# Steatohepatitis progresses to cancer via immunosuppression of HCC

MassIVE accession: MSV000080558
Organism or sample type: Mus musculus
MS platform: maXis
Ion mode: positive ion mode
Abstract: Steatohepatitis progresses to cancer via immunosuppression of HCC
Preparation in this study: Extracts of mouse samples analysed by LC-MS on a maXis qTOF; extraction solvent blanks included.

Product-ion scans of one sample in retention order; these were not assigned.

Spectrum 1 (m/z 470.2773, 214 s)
86.0947, Intensität 78; 120.0760, Intensität 67; 127.0874, Intensität 77; 136.0740, Intensität 95; 155.0805, Intensität 90; 214.1499, Intensität 75; 217.1299, Intensität 61; 229.1551, Intensität 708; 230.1605, Intensität 93; 242.1499, Intensität 135; 257.1845, Intensität 58; 342.2066, Intensität 115; 355.2387, Intensität 82; 404.7243, Intensität 137; 410.2418, Intensität 63; 450.2381, Intensität 57; 467.2728, Intensität 137; 470.2745, Intensität 1000

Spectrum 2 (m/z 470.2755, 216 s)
85.0467, Intensität 71; 86.0940, Intensität 209; 101.0708, Intensität 75; 110.0687, Intensität 103; 120.0771, Intensität 98; 132.1039, Intensität 72; 155.0796, Intensität 88; 159.0813, Intensität 76; 169.1267, Intensität 85; 229.1546, Intensität 739; 242.1507, Intensität 100; 251.1460, Intensität 72; 404.7325, Intensität 398; 405.2259, Intensität 74; 446.2617, Intensität 72; 467.7397, Intensität 66; 468.2602, Intensität 163; 470.2764, Intensität 1000

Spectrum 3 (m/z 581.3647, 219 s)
86.0939, Intensität 66; 116.0688, Intensität 44; 136.0763, Intensität 39; 160.1312, Intensität 46; 211.1437, Intensität 77; 212.1041, Intensität 139; 257.1837, Intensität 355; 258.1881, Intensität 90; 263.1315, Intensität 41; 308.1614, Intensität 45; 325.1861, Intensität 86; 337.1766, Intensität 76; 371.2278, Intensität 70; 468.2855, Intensität 65; 578.3159, Intensität 53; 579.3046, Intensität 41; 579.3433, Intensität 43; 581.3673, Intensität 1000

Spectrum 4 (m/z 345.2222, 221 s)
110.0701, Intensität 530; 121.0995, Intensität 105; 137.0948, Intensität 89; 138.0638, Intensität 109; 159.1185, Intensität 142; 169.0686, Intensität 87; 178.1337, Intensität 390; 211.1426, Intensität 95; 217.1454, Intensität 126; 223.1561, Intensität 688; 229.1552, Intensität 911; 230.1619, Intensität 165; 251.1505, Intensität 1000; 255.1923, Intensität 91; 273.1712, Intensität 142; 279.1525, Intensität 95; 327.3035, Intensität 105; 343.1333, Intensität 101

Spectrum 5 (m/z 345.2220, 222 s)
86.0941, Intensität 69; 110.0696, Intensität 414; 116.0677, Intensität 158; 138.1327, Intensität 51; 177.1280, Intensität 54; 178.1334, Intensität 152; 211.1486, Intensität 68; 217.1580, Intensität 51; 221.0735, Intensität 62; 223.1546, Intensität 493; 229.1543, Intensität 1000; 235.1220, Intensität 53; 251.1488, Intensität 436; 252.1629, Intensität 54; 280.1797, Intensität 99; 291.1927, Intensität 63; 319.8541, Intensität 57; 329.2176, Intensität 54

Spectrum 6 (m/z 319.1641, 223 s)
121.0569, Intensität 176; 124.0738, Intensität 194; 134.0552, Intensität 198; 138.0902, Intensität 247; 148.0747, Intensität 463; 149.0846, Intensität 282; 166.0860, Intensität 652; 174.0936, Intensität 260; 176.0690, Intensität 242; 194.0813, Intensität 1000; 195.1213, Intensität 176; 273.1591, Intensität 463; 290.1175, Intensität 176; 299.1360, Intensität 194; 300.1678, Intensität 216; 301.1560, Intensität 819; 304.1137, Intensität 176; 313.1500, Intensität 225

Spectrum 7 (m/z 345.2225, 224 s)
86.0952, Intensität 95; 110.0693, Intensität 670; 111.0703, Intensität 120; 116.0689, Intensität 157; 178.1332, Intensität 95; 179.1387, Intensität 77; 206.1272, Intensität 75; 223.1549, Intensität 471; 224.1553, Intensität 131; 229.1541, Intensität 1000; 230.1620, Intensität 95; 234.1232, Intensität 75; 251.1499, Intensität 595; 254.1825, Intensität 67; 263.1613, Intensität 73; 280.1750, Intensität 199; 329.2109, Intensität 76; 345.2226, Intensität 114

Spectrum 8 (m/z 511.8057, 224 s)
86.0935, Intensität 154; 120.0789, Intensität 107; 136.0746, Intensität 133; 171.1492, Intensität 209; 185.1649, Intensität 338; 199.1422, Intensität 127; 213.1588, Intensität 209; 217.1321, Intensität 80; 233.1284, Intensität 99; 245.1137, Intensität 428; 246.1167, Intensität 113; 342.1808, Intensität 144; 405.7314, Intensität 1000; 406.2336, Intensität 380; 406.7327, Intensität 79; 414.2199, Intensität 198; 414.7228, Intensität 109; 511.8044, Intensität 73

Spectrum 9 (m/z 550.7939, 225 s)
133.0602, Intensität 70; 136.0757, Intensität 97; 155.0815, Intensität 74; 183.1481, Intensität 56; 213.0892, Intensität 106; 217.1331, Intensität 82; 230.1131, Intensität 1000; 231.1152, Intensität 88; 235.1434, Intensität 89; 245.1269, Intensität 91; 252.1351, Intensität 73; 263.1422, Intensität 175; 337.2270, Intensität 147; 365.2200, Intensität 158; 419.7304, Intensität 137; 507.2629, Intensität 64; 548.2886, Intensität 57; 550.7946, Intensität 102

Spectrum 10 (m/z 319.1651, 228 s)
124.0740, Intensität 53; 134.0584, Intensität 93; 136.0744, Intensität 75; 148.0745, Intensität 996; 149.0813, Intensität 55; 166.0856, Intensität 1000; 167.0867, Intensität 86; 176.0701, Intensität 110; 194.0800, Intensität 943; 195.0848, Intensität 77; 259.1469, Intensität 59; 273.1600, Intensität 332; 274.1631, Intensität 89; 291.1713, Intensität 240; 292.1729, Intensität 68; 301.1531, Intensität 889; 302.1609, Intensität 176; 319.1663, Intensität 972

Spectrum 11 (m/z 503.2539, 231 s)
160.1339, Intensität 76; 171.0748, Intensität 86; 219.0784, Intensität 52; 257.1864, Intensität 1000; 258.1880, Intensität 137; 503.2553, Intensität 151

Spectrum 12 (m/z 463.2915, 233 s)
86.0935, Intensität 483; 120.0790, Intensität 708; 121.0822, Intensität 76; 191.1176, Intensität 681; 192.1216, Intensität 97; 219.1127, Intensität 644; 220.1194, Intensität 47; 233.1633, Intensität 64; 245.1873, Intensität 1000; 246.1897, Intensität 98; 261.1573, Intensität 44; 332.1968, Intensität 941; 333.2000, Intensität 114; 392.2522, Intensität 60; 445.2890, Intensität 47; 463.2932, Intensität 554

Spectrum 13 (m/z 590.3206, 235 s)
104.0514, Intensität 77; 160.1347, Intensität 49; 175.1087, Intensität 40; 185.0924, Intensität 80; 213.1235, Intensität 88; 257.1859, Intensität 1000; 258.1884, Intensität 127; 388.2252, Intensität 103; 590.3210, Intensität 459

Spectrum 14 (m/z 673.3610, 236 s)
86.0945, Intensität 96; 104.0505, Intensität 143; 181.0964, Intensität 81; 199.1085, Intensität 120; 201.1088, Intensität 60; 203.1396, Intensität 81; 209.0923, Intensität 99; 213.1251, Intensität 66; 217.1357, Intensität 69; 227.1019, Intensität 78; 229.1012, Intensität 74; 316.2296, Intensität 57; 340.1331, Intensität 327; 341.1363, Intensität 50; 358.1407, Intensität 117; 425.2202, Intensität 146; 471.2259, Intensität 79; 673.3597, Intensität 1000

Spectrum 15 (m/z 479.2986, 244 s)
84.0785, Intensität 51; 86.0961, Intensität 52; 120.0799, Intensität 68; 129.0965, Intensität 49; 136.0779, Intensität 100; 213.1314, Intensität 41; 213.1613, Intensität 51; 233.1267, Intensität 81; 261.1219, Intensität 41; 262.1256, Intensität 42; 373.2209, Intensität 39; 422.7561, Intensität 47; 462.2513, Intensität 56; 465.2991, Intensität 52; 476.2634, Intensität 38; 477.2228, Intensität 64; 477.2620, Intensität 63; 479.2972, Intensität 1000

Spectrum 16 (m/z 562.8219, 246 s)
118.0843, Intensität 325; 120.0786, Intensität 193; 171.1478, Intensität 420; 195.1131, Intensität 153; 199.1093, Intensität 262; 199.1422, Intensität 532; 217.1356, Intensität 291; 227.1014, Intensität 240; 245.1175, Intensität 287; 342.1805, Intensität 271; 344.1812, Intensität 1000; 345.1855, Intensität 243; 405.2189, Intensität 214; 455.2624, Intensität 405; 463.7548, Intensität 545; 464.2545, Intensität 299; 472.2937, Intensität 167; 562.8233, Intensität 197

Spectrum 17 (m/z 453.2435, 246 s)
118.0842, Intensität 685; 120.0796, Intensität 1000; 169.0983, Intensität 167; 217.1340, Intensität 278; 219.1488, Intensität 533; 227.1023, Intensität 392; 229.1203, Intensität 111; 245.1308, Intensität 166; 247.1420, Intensität 562; 318.1822, Intensität 229; 330.1823, Intensität 431; 330.6827, Intensität 128; 344.1801, Intensität 475; 380.7082, Intensität 143; 394.7046, Intensität 115; 415.2362, Intensität 150; 451.2310, Intensität 110; 453.2491, Intensität 260

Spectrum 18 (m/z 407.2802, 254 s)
86.0932, Intensität 311; 139.0757, Intensität 391; 166.1285, Intensität 444; 211.1430, Intensität 265; 227.1818, Intensität 298; 239.1630, Intensität 291; 252.1860, Intensität 318; 293.1441, Intensität 298; 335.2343, Intensität 271; 353.2457, Intensität 841; 354.2371, Intensität 351; 371.2563, Intensität 894; 384.6667, Intensität 285; 387.2516, Intensität 841; 388.2609, Intensität 278; 389.2715, Intensität 1000; 405.2594, Intensität 497; 407.2808, Intensität 755

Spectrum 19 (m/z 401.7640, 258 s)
86.0939, Intensität 142; 132.1028, Intensität 274; 166.0571, Intensität 134; 183.1485, Intensität 136; 211.1393, Intensität 140; 223.1539, Intensität 280; 229.1562, Intensität 1000; 234.1241, Intensität 159; 251.1496, Intensität 486; 252.1492, Intensität 166; 280.1724, Intensität 123; 331.2038, Intensität 123; 336.2163, Intensität 321; 342.2396, Intensität 157; 364.2370, Intensität 463; 376.1995, Intensität 147; 389.8487, Intensität 121; 401.7592, Intensität 338

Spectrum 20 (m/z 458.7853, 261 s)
86.0937, Intensität 63; 110.0696, Intensität 69; 200.1372, Intensität 43; 223.1560, Intensität 54; 229.1543, Intensität 1000; 230.1572, Intensität 62; 233.1391, Intensität 54; 251.1492, Intensität 53; 279.1449, Intensität 56; 344.7169, Intensität 50; 365.1918, Intensität 203; 393.2386, Intensität 184; 393.7408, Intensität 45; 458.7867, Intensität 247

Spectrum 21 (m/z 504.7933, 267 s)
86.0938, Intensität 264; 101.0670, Intensität 48; 132.1006, Intensität 334; 136.0745, Intensität 1000; 137.0787, Intensität 67; 183.1487, Intensität 142; 211.1436, Intensität 115; 231.1703, Intensität 107; 249.1604, Intensität 547; 250.1628, Intensität 89; 277.1546, Intensität 387; 278.1606, Intensität 55; 339.2029, Intensität 195; 389.7118, Intensität 87; 425.2513, Intensität 54; 439.2427, Intensität 114; 439.7469, Intensität 97; 502.2696, Intensität 110

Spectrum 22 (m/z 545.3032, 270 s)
120.0814, Intensität 283; 136.0734, Intensität 227; 155.0788, Intensität 248; 173.1289, Intensität 1000; 186.1263, Intensität 276; 201.1259, Intensität 850; 229.1541, Intensität 839; 245.1287, Intensität 357; 286.1759, Intensität 266; 300.1917, Intensität 839; 383.2270, Intensität 738; 384.2338, Intensität 241; 427.2144, Intensität 308; 446.3205, Intensität 227; 463.2585, Intensität 524; 510.3299, Intensität 308; 543.3345, Intensität 262; 545.2983, Intensität 500

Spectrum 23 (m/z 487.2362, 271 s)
120.0789, Intensität 255; 185.1331, Intensität 134; 213.1637, Intensität 163; 225.1640, Intensität 137; 227.1443, Intensität 170; 243.1395, Intensität 337; 307.2419, Intensität 297; 333.1733, Intensität 179; 335.2357, Intensität 148; 353.2467, Intensität 1000; 354.2555, Intensität 283; 355.2578, Intensität 134; 369.1924, Intensität 141; 371.2558, Intensität 457; 389.2677, Intensität 286; 407.2814, Intensität 342; 469.2207, Intensität 134; 484.2126, Intensität 149

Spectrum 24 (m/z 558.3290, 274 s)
120.0789, Intensität 58; 127.0845, Intensität 300; 155.0815, Intensität 224; 160.1326, Intensität 94; 245.1245, Intensität 43; 257.1863, Intensität 1000; 258.1884, Intensität 133; 284.1407, Intensität 106; 302.1489, Intensität 49; 399.1991, Intensität 60; 555.2454, Intensität 71; 558.3282, Intensität 783

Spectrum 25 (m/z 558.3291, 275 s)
120.0783, Intensität 61; 127.0862, Intensität 99; 155.0816, Intensität 208; 160.1343, Intensität 97; 183.1510, Intensität 51; 257.1866, Intensität 1000; 258.1910, Intensität 166; 284.1394, Intensität 49; 302.1490, Intensität 48; 399.2052, Intensität 52; 404.2546, Intensität 82; 555.2490, Intensität 61; 556.2493, Intensität 43; 558.3294, Intensität 824

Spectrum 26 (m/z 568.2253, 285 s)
355.2646, Intensität 80; 393.2105, Intensität 256; 411.2209, Intensität 562; 412.2270, Intensität 190; 429.2327, Intensität 418; 430.2345, Intensität 90; 447.2433, Intensität 272; 448.2428, Intensität 48; 465.2550, Intensität 62; 509.1776, Intensität 76; 510.1971, Intensität 53; 527.1971, Intensität 504; 528.2026, Intensität 161; 529.1974, Intensität 80; 545.2087, Intensität 1000; 546.2131, Intensität 220; 547.2092, Intensität 94; 568.2252, Intensität 48

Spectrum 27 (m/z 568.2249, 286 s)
393.2110, Intensität 120; 411.2213, Intensität 206; 429.2323, Intensität 174; 430.2357, Intensität 61; 447.2402, Intensität 123; 465.2537, Intensität 60; 509.1905, Intensität 50; 527.2014, Intensität 334; 528.1992, Intensität 98; 545.2097, Intensität 1000; 546.2123, Intensität 224; 547.2137, Intensität 72

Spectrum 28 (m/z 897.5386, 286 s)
213.1647, Intensität 47; 337.2499, Intensität 68; 355.2647, Intensität 1000; 356.2678, Intensität 219; 357.2679, Intensität 46; 371.2605, Intensität 42; 373.2747, Intensität 654; 374.2773, Intensität 203; 781.5548, Intensität 57; 782.5681, Intensität 59; 799.5702, Intensität 148; 800.5737, Intensität 96; 897.5266, Intensität 54

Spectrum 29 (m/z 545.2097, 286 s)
213.1295, Intensität 199; 255.2102, Intensität 190; 355.2684, Intensität 463; 373.2579, Intensität 247; 393.2105, Intensität 251; 409.1830, Intensität 520; 411.2188, Intensität 723; 412.6823, Intensität 190; 428.1981, Intensität 195; 429.2336, Intensität 723; 430.2338, Intensität 273; 447.2358, Intensität 242; 468.1474, Intensität 195; 491.0289, Intensität 234; 527.1903, Intensität 416; 543.1682, Intensität 221; 543.3636, Intensität 203; 545.2054, Intensität 1000

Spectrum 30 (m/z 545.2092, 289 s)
145.0981, Intensität 325; 247.1704, Intensität 203; 409.1838, Intensität 320; 410.1790, Intensität 212; 411.2208, Intensität 242; 427.2020, Intensität 225; 429.2287, Intensität 260; 429.3029, Intensität 372; 430.3156, Intensität 212; 447.2378, Intensität 420; 448.2414, Intensität 190; 463.2185, Intensität 242; 509.1883, Intensität 277; 527.1960, Intensität 515; 528.1924, Intensität 190; 543.1872, Intensität 190; 543.2700, Intensität 195; 545.2109, Intensität 1000

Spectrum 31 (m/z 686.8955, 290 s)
120.0795, Intensität 86; 183.1492, Intensität 184; 187.1116, Intensität 86; 188.1075, Intensität 86; 201.1496, Intensität 1000; 202.1515, Intensität 122; 209.0941, Intensität 76; 211.1494, Intensität 93; 215.0949, Intensität 105; 229.1487, Intensität 82; 244.0927, Intensität 105; 279.1414, Intensität 89; 342.2418, Intensität 285; 355.2607, Intensität 253; 373.2781, Intensität 137; 483.2192, Intensität 86; 645.2168, Intensität 112; 686.9041, Intensität 433

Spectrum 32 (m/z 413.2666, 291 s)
81.0294, Intensität 72; 86.0539, Intensität 60; 134.0975, Intensität 55; 135.1103, Intensität 57; 137.0380, Intensität 61; 157.0957, Intensität 52; 211.1326, Intensität 54; 257.1866, Intensität 134; 258.1739, Intensität 88; 279.1433, Intensität 52; 317.2149, Intensität 58; 377.2426, Intensität 78; 381.1947, Intensität 60; 393.2024, Intensität 61; 395.2890, Intensität 63; 411.1982, Intensität 103; 411.2319, Intensität 55; 413.2693, Intensität 1000

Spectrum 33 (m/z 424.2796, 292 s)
145.0985, Intensität 111; 168.1374, Intensität 444; 169.1396, Intensität 84; 196.1328, Intensität 1000; 221.1497, Intensität 84; 227.1419, Intensität 99; 245.1576, Intensität 100; 281.2202, Intensität 110; 309.2194, Intensität 867; 310.2170, Intensität 152; 335.2325, Intensität 80; 353.2474, Intensität 201; 354.2513, Intensität 106; 369.2383, Intensität 90; 371.2650, Intensität 137; 389.2673, Intensität 386; 407.2777, Intensität 258; 408.2925, Intensität 104

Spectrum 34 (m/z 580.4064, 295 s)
160.1351, Intensität 107; 183.1491, Intensität 180; 184.1562, Intensität 80; 211.1436, Intensität 361; 257.1859, Intensität 810; 258.1909, Intensität 81; 324.2262, Intensität 69; 355.2680, Intensität 127; 370.2714, Intensität 59; 373.2785, Intensität 56; 409.1836, Intensität 67; 503.2648, Intensität 111; 543.1862, Intensität 99; 561.1785, Intensität 56; 577.2721, Intensität 57; 577.3437, Intensität 174; 578.3241, Intensität 71; 580.4067, Intensität 1000

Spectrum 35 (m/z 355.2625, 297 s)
79.0547, Intensität 44; 81.0653, Intensität 42; 93.0667, Intensität 83; 101.0572, Intensität 43; 107.0821, Intensität 57; 145.0997, Intensität 70; 159.1156, Intensität 103; 173.1270, Intensität 46; 195.1173, Intensität 42; 213.1595, Intensität 91; 217.1242, Intensität 41; 237.1649, Intensität 42; 259.1709, Intensität 117; 262.1973, Intensität 43; 274.1976, Intensität 41; 299.1963, Intensität 58; 353.2344, Intensität 1000; 355.2644, Intensität 536

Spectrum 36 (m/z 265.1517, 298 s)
138.0710, Intensität 141; 143.0872, Intensität 112; 147.1171, Intensität 196; 149.1319, Intensität 125; 157.0173, Intensität 128; 159.1180, Intensität 231; 173.1304, Intensität 154; 207.0605, Intensität 103; 215.1195, Intensität 292; 223.1190, Intensität 212; 224.1238, Intensität 394; 231.0740, Intensität 189; 233.1317, Intensität 353; 242.1390, Intensität 362; 245.1407, Intensität 196; 251.1407, Intensität 119; 254.1469, Intensität 1000; 263.1547, Intensität 359

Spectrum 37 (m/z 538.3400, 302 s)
148.0594, Intensität 605; 159.1154, Intensität 323; 185.1395, Intensität 202; 211.1485, Intensität 219; 227.1377, Intensität 210; 228.1318, Intensität 202; 241.1580, Intensität 210; 337.2556, Intensität 538; 373.2712, Intensität 202; 439.1967, Intensität 269; 484.3066, Intensität 899; 485.3042, Intensität 281; 491.2680, Intensität 219; 502.3249, Intensität 513; 507.5092, Intensität 210; 520.3218, Intensität 508; 535.3309, Intensität 391; 538.3414, Intensität 1000

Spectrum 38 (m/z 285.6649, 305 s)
109.1011, Intensität 133; 160.1214, Intensität 146; 187.1045, Intensität 212; 189.0420, Intensität 144; 197.0987, Intensität 235; 200.1130, Intensität 175; 203.1003, Intensität 222; 206.1155, Intensität 170; 211.1494, Intensität 157; 215.1205, Intensität 459; 223.1190, Intensität 185; 224.1272, Intensität 653; 233.1279, Intensität 1000; 242.1345, Intensität 566; 251.1430, Intensität 653; 260.1470, Intensität 647; 263.1527, Intensität 277; 272.1552, Intensität 428

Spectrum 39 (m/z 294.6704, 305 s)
81.0659, Intensität 439; 84.0788, Intensität 371; 113.9617, Intensität 462; 116.9750, Intensität 333; 145.1024, Intensität 614; 154.9805, Intensität 303; 205.0957, Intensität 424; 214.1034, Intensität 1000; 215.1654, Intensität 295; 222.1123, Intensität 371; 223.1047, Intensität 856; 232.1125, Intensität 970; 241.1178, Intensität 318; 244.1181, Intensität 364; 253.1170, Intensität 371; 273.1370, Intensität 689; 283.1473, Intensität 333; 293.1527, Intensität 311

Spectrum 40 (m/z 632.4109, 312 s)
169.1351, Intensität 113; 337.2548, Intensität 147; 355.2613, Intensität 823; 356.2693, Intensität 199; 373.2763, Intensität 391; 374.2826, Intensität 111; 411.2198, Intensität 113; 427.2160, Intensität 113; 429.2267, Intensität 172; 447.2426, Intensität 440; 465.2530, Intensität 518; 481.2467, Intensität 126; 483.2738, Intensität 137; 614.4048, Intensität 205; 614.9120, Intensität 174; 622.9059, Intensität 113; 623.3947, Intensität 144; 632.4140, Intensität 1000

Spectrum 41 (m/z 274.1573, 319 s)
95.0840, Intensität 611; 147.1102, Intensität 442; 154.9906, Intensität 363; 165.0709, Intensität 319; 181.0938, Intensität 345; 200.1173, Intensität 310; 206.1212, Intensität 717; 215.1203, Intensität 531; 223.0816, Intensität 372; 224.1282, Intensität 885; 227.1156, Intensität 389; 233.1285, Intensität 1000; 251.1421, Intensität 487; 252.1332, Intensität 336; 256.1639, Intensität 549; 262.1382, Intensität 381; 266.1664, Intensität 407; 272.1537, Intensität 522

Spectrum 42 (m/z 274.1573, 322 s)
79.0507, Intensität 252; 115.0529, Intensität 230; 131.9732, Intensität 374; 158.0653, Intensität 245; 163.0793, Intensität 230; 206.1217, Intensität 209; 215.1225, Intensität 353; 223.1349, Intensität 216; 224.1228, Intensität 849; 233.1318, Intensität 540; 235.1190, Intensität 237; 243.1290, Intensität 216; 251.1398, Intensität 417; 254.1335, Intensität 288; 256.1641, Intensität 640; 260.1505, Intensität 237; 263.1512, Intensität 1000; 271.9982, Intensität 281

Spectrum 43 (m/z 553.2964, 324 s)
85.0276, Intensität 45; 144.1001, Intensität 54; 145.0990, Intensität 46; 157.0976, Intensität 38; 184.0727, Intensität 37; 331.1910, Intensität 60; 355.2625, Intensität 72; 425.2511, Intensität 43; 465.2599, Intensität 48; 509.2189, Intensität 88; 510.2274, Intensität 64; 519.3069, Intensität 37; 527.2222, Intensität 56; 550.3018, Intensität 39; 551.2328, Intensität 46; 551.2771, Intensität 86; 551.3504, Intensität 81; 553.2945, Intensität 1000

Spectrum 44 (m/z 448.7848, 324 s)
139.0442, Intensität 259; 183.1462, Intensität 250; 187.1503, Intensität 341; 201.1692, Intensität 191; 365.2162, Intensität 245; 373.2712, Intensität 205; 410.2621, Intensität 409; 411.2218, Intensität 214; 419.2638, Intensität 291; 428.2741, Intensität 718; 429.2879, Intensität 236; 437.2674, Intensität 200; 437.4893, Intensität 205; 437.7670, Intensität 423; 442.7350, Intensität 223; 446.2783, Intensität 1000; 446.7888, Intensität 427; 447.2485, Intensität 650

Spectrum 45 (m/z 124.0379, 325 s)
80.0470, Intensität 68; 113.9620, Intensität 84; 120.9824, Intensität 61; 124.0387, Intensität 1000

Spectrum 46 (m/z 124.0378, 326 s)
123.0567, Intensität 160; 123.0915, Intensität 42; 124.0376, Intensität 1000; 124.0840, Intensität 120

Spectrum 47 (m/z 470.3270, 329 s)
95.0625, Intensität 25; 119.0833, Intensität 26; 121.1011, Intensität 46; 186.1325, Intensität 31; 196.1311, Intensität 23; 199.1530, Intensität 29; 225.1533, Intensität 24; 235.1635, Intensität 39; 239.1682, Intensität 23; 251.1758, Intensität 24; 423.2820, Intensität 25; 424.3147, Intensität 47; 429.2630, Intensität 59; 431.2804, Intensität 45; 454.2939, Intensität 39; 468.2908, Intensität 38; 468.3488, Intensität 23; 470.3280, Intensität 1000

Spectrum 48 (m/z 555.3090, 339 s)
85.0268, Intensität 81; 120.0782, Intensität 56; 122.0254, Intensität 61; 145.1033, Intensität 70; 213.1668, Intensität 55; 233.0863, Intensität 55; 249.1742, Intensität 62; 333.2042, Intensität 141; 334.2041, Intensität 68; 356.2671, Intensität 77; 373.2737, Intensität 98; 395.2229, Intensität 67; 396.2376, Intensität 70; 413.2263, Intensität 98; 511.2015, Intensität 112; 520.3420, Intensität 69; 529.2133, Intensität 123; 555.3098, Intensität 1000

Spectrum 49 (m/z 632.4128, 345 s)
355.2628, Intensität 1000; 356.2672, Intensität 211; 373.2727, Intensität 329; 374.2767, Intensität 88; 393.2123, Intensität 53; 411.2192, Intensität 53; 429.2303, Intensität 138; 437.2772, Intensität 49; 447.2414, Intensität 323; 448.2425, Intensität 113; 465.2518, Intensität 510; 466.2549, Intensität 138; 483.2661, Intensität 104; 614.9056, Intensität 50; 623.4037, Intensität 172; 623.9064, Intensität 218; 624.4114, Intensität 50; 632.4126, Intensität 558

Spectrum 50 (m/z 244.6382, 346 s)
170.0764, Intensität 123; 183.0865, Intensität 62; 206.1138, Intensität 149; 215.1209, Intensität 112; 224.1259, Intensität 366; 226.1232, Intensität 41; 233.1300, Intensität 498; 234.1336, Intensität 45; 242.1361, Intensität 1000

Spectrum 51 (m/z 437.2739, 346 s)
159.1183, Intensität 63; 199.1481, Intensität 85; 355.2621, Intensität 1000; 356.2650, Intensität 275; 373.2742, Intensität 93; 391.2289, Intensität 54; 400.2336, Intensität 69; 401.2395, Intensität 53; 407.1644, Intensität 105; 409.1822, Intensität 274; 409.2355, Intensität 99; 410.1830, Intensität 115; 419.2574, Intensität 71; 425.1809, Intensität 76; 427.1987, Intensität 124; 428.1964, Intensität 83; 428.2743, Intensität 49; 435.2509, Intensität 49

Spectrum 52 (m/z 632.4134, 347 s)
337.2537, Intensität 103; 355.2632, Intensität 1000; 356.2701, Intensität 238; 373.2736, Intensität 434; 411.2186, Intensität 132; 412.2227, Intensität 88; 428.2691, Intensität 78; 429.2284, Intensität 159; 437.2779, Intensität 141; 437.7738, Intensität 81; 447.2393, Intensität 338; 448.2382, Intensität 127; 465.2538, Intensität 622; 466.2523, Intensität 209; 483.2587, Intensität 121; 623.4012, Intensität 110; 623.9116, Intensität 223; 632.4147, Intensität 446

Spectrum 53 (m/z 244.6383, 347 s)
170.0776, Intensität 69; 215.1203, Intensität 105; 224.1246, Intensität 256; 233.1295, Intensität 629; 242.1357, Intensität 1000

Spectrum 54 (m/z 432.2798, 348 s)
194.1624, Intensität 66; 197.1265, Intensität 52; 199.1444, Intensität 56; 216.1856, Intensität 57; 261.1905, Intensität 51; 305.2120, Intensität 51; 340.1644, Intensität 56; 353.2558, Intensität 86; 355.2634, Intensität 100; 377.2557, Intensität 85; 395.2895, Intensität 60; 413.3040, Intensität 379; 414.2278, Intensität 72; 414.3099, Intensität 163; 415.2759, Intensität 74; 415.3221, Intensität 239; 430.3214, Intensität 258; 432.2810, Intensität 1000

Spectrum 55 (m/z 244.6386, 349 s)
107.0796, Intensität 58; 112.9960, Intensität 80; 131.0851, Intensität 62; 167.0695, Intensität 58; 170.0801, Intensität 151; 177.0780, Intensität 109; 197.0993, Intensität 84; 197.1159, Intensität 155; 207.0555, Intensität 53; 213.1170, Intensität 64; 215.1225, Intensität 58; 219.1007, Intensität 53; 223.1304, Intensität 102; 224.1239, Intensität 435; 233.1314, Intensität 698; 235.1154, Intensität 71; 242.1355, Intensität 1000; 243.1194, Intensität 58

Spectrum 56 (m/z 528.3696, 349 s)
159.1152, Intensität 30; 161.1329, Intensität 28; 196.1334, Intensität 30; 261.2205, Intensität 28; 272.1711, Intensität 28; 279.2286, Intensität 28; 287.1700, Intensität 26; 353.2463, Intensität 34; 397.3103, Intensität 115; 413.3044, Intensität 108; 414.3079, Intensität 32; 415.3224, Intensität 123; 416.3293, Intensität 54; 429.2209, Intensität 29; 510.3615, Intensität 48; 525.3096, Intensität 51; 526.2911, Intensität 26; 528.3674, Intensität 1000

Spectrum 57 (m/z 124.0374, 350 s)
79.0484, Intensität 35; 95.0454, Intensität 45; 113.9607, Intensität 43; 124.0376, Intensität 1000

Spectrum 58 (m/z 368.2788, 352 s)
85.0256, Intensität 118; 111.0812, Intensität 82; 135.1180, Intensität 72; 151.0735, Intensität 63; 151.1174, Intensität 68; 152.1223, Intensität 63; 170.1562, Intensität 82; 183.1089, Intensität 65; 185.2100, Intensität 86; 213.1166, Intensität 86; 225.1057, Intensität 101; 263.1043, Intensität 63; 277.2107, Intensität 78; 287.1994, Intensität 110; 305.2054, Intensität 116; 324.1411, Intensität 70; 351.2560, Intensität 249; 368.2823, Intensität 1000

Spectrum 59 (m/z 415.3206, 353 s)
85.0259, Intensität 97; 133.1011, Intensität 110; 145.1015, Intensität 50; 147.1141, Intensität 44; 159.1160, Intensität 55; 171.1176, Intensität 48; 213.1630, Intensität 87; 227.1775, Intensität 59; 289.2096, Intensität 46; 303.2316, Intensität 55; 357.2765, Intensität 98; 397.3101, Intensität 1000; 398.3137, Intensität 214; 413.3020, Intensität 80; 415.3220, Intensität 649

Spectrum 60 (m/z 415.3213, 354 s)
85.0266, Intensität 61; 147.1182, Intensität 55; 159.1163, Intensität 61; 173.1291, Intensität 41; 213.1657, Intensität 60; 214.1702, Intensität 41; 215.1796, Intensität 69; 227.1820, Intensität 68; 241.1909, Intensität 58; 255.2074, Intensität 85; 289.2146, Intensität 66; 303.2307, Intensität 52; 357.2789, Intensität 106; 397.2602, Intensität 63; 397.3117, Intensität 1000; 398.3117, Intensität 193; 399.3191, Intensität 67; 415.3228, Intensität 616
